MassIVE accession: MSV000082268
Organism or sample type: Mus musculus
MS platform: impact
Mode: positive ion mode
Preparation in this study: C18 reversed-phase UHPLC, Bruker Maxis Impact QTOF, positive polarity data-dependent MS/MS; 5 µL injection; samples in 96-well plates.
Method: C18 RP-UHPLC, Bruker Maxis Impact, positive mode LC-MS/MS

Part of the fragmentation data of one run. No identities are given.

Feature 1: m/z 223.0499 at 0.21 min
  162.994[100]
  144.984[39]
  126.973[36]
  190.987[30]
  218.985[29]
  163.994[29]
  220.981[15]
  164.992[15]
  116.988[13]
  172.979[12]
  219.984[12]
  145.984[10]
  134.998[9]
  200.973[9]
  146.981[9]
  153.008[9]
  192.988[8]
  191.991[8]
  155.970[8]
  128.972[6]
  108.960[6]
  127.974[5]

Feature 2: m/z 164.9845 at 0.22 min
  84.960[100]
  102.969[26]
  158.972[8]
  134.978[7]
  156.974[6]
  120.980[6]
  125.967[5]

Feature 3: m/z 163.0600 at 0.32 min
  130.065[100]
  117.057[89]
  132.079[28]
  131.070[13]
  84.080[13]
  106.065[11]
  120.080[9]
  103.052[7]
  115.054[6]
  133.083[6]
  118.058[6]
  95.049[6]
  149.046[3]
  78.032[3]

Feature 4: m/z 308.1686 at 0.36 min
  110.071[100]
  129.101[28]
  84.081[22]
  143.082[20]
  152.081[19]
  225.099[18]
  130.087[15]
  136.076[14]
  147.114[14]
  191.086[13]
  138.056[13]
  197.105[12]
  234.127[11]
  178.133[10]
  251.152[10]
  268.140[9]
  179.092[8]
  111.073[8]
  180.076[8]
  104.052[7]
  121.064[7]
  144.064[6]

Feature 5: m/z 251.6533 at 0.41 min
  195.113[100]
  167.118[28]
  125.071[25]
  98.060[8]
  196.115[7]
  175.119[7]
  70.066[5]
  194.130[4]
  154.073[4]
  122.096[3]
  137.045[3]
  116.070[3]
  84.044[2]
  110.071[2]
  72.081[2]
  168.121[2]

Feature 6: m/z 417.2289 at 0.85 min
  136.075[100]
  129.102[31]
  169.133[20]
  181.098[17]
  240.135[14]
  286.178[11]
  147.044[11]
  137.078[10]
  239.150[10]
  119.048[9]
  197.128[8]
  129.065[7]
  91.053[7]
  128.081[5]
  202.085[5]
  146.090[5]
  84.081[4]
  239.113[4]
  189.121[4]
  292.129[4]
  211.118[4]
  130.105[3]

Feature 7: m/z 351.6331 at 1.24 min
  136.075[100]
  86.096[17]
  119.049[11]
  260.054[11]
  325.080[11]
  91.053[7]
  137.078[7]
  242.045[5]
  249.157[4]
  299.061[4]
  214.049[4]
  102.055[4]
  329.076[4]
  120.080[4]
  301.120[3]
  281.050[3]
  232.059[3]
  189.122[3]
  230.051[3]
  307.079[3]
  283.073[3]
  273.077[3]

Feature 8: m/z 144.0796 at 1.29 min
  144.079[100]
  115.053[77]
  117.058[57]
  142.063[28]
  91.053[26]
  116.060[16]
  118.064[12]
  127.054[11]
  128.049[10]
  90.046[6]
  103.054[5]
  89.037[4]
  126.045[4]
  129.056[3]
  141.057[3]
  104.057[2]

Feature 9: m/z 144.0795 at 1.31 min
  144.079[100]
  115.053[72]
  117.058[56]
  91.054[26]
  142.063[21]
  116.057[19]
  103.053[14]
  127.054[11]
  128.048[9]
  129.054[8]
  89.038[8]
  118.067[8]
  90.045[4]
  105.044[4]
  102.045[3]
  126.045[3]
  92.056[3]
  134.059[2]
  131.049[2]

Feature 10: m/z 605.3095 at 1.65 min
  171.111[100]
  143.116[74]
  219.132[37]
  300.152[36]
  189.085[27]
  270.141[25]
  300.118[24]
  201.123[23]
  470.222[18]
  282.105[17]
  399.186[14]
  387.183[14]
  369.174[14]
  161.092[13]
  605.312[12]
  199.069[12]
  171.074[12]
  229.117[10]
  569.292[10]
  301.154[10]
  217.080[9]
  144.120[9]

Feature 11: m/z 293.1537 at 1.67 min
  136.075[100]
  129.101[71]
  119.048[25]
  91.053[22]
  84.079[16]
  120.079[16]
  147.041[13]
  239.150[8]
  240.133[6]
  128.078[6]
  84.044[5]
  107.048[5]
  137.080[5]
  92.056[4]
  101.070[4]
  130.105[4]
  136.051[3]

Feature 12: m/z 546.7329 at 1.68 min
  189.085[100]
  217.080[59]
  226.117[28]
  126.054[26]
  154.049[25]
  171.076[25]
  129.102[21]
  102.054[20]
  243.137[18]
  487.213[15]
  132.101[13]
  144.063[11]
  452.178[10]
  241.081[9]
  434.163[9]
  195.112[9]
  231.096[9]
  469.201[9]
  341.144[9]
  190.088[9]
  518.278[8]
  209.090[8]
